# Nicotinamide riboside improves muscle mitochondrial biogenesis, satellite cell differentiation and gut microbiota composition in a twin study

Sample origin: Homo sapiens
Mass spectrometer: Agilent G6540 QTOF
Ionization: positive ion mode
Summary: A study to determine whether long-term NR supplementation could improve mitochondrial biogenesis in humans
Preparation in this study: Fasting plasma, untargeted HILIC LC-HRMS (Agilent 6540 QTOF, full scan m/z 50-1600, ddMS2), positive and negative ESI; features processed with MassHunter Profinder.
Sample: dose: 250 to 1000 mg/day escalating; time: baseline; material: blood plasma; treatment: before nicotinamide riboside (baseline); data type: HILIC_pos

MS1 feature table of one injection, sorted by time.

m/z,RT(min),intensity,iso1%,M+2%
202.918,3.77,5.1e2,-,-
195.148,3.77,4.6e2,-,-
195.185,3.78,6.3e2,-,-
262.255,3.78,5.3e2,-,-
351.331,3.78,5.1e2,-,-
164.074,3.79,1.6e3,-,-
439.382,3.79,1.4e3,-,-
172.098,3.79,7.1e2,-,-
316.321,3.79,6.5e2,-,-
708.495,3.79,6.0e2,-,-
283.174,3.79,5.7e2,-,-
585.476,3.79,5.5e2,-,-
483.408,3.80,1.4e3,-,-
311.313,3.80,1.3e3,-,-
527.435,3.80,1.1e3,-,-
312.325,3.80,9.3e2,-,-
96.922,3.80,9.0e2,-,-
122.054,3.80,7.5e2,-,-
628.503,3.80,6.2e2,-,-
257.224,3.80,4.7e2,-,-
280.238,3.80,4.3e2,-,-
243.288,3.81,1.1e3,-,-
658.509,3.81,8.6e2,-,-
246.783,3.81,7.0e2,-,-
263.170,3.81,4.7e2,-,-
124.087,3.82,2.1e3,-,-
600.468,3.82,1.3e3,-,-
158.154,3.82,6.8e2,-,-
333.301,3.82,6.8e2,-,-
202.179,3.82,4.0e2,-,-
168.123,3.83,5.9e2,-,-
156.113,3.83,4.0e2,-,-
422.348,3.84,4.3e2,-,-
470.395,3.84,4.0e2,-,-
452.395,3.85,2.3e3,32,-
512.415,3.85,2.2e3,-,-
188.139,3.85,1.9e3,-,-
244.189,3.85,9.9e2,-,-
363.310,3.85,7.3e2,-,-
628.497,3.85,7.2e2,-,-
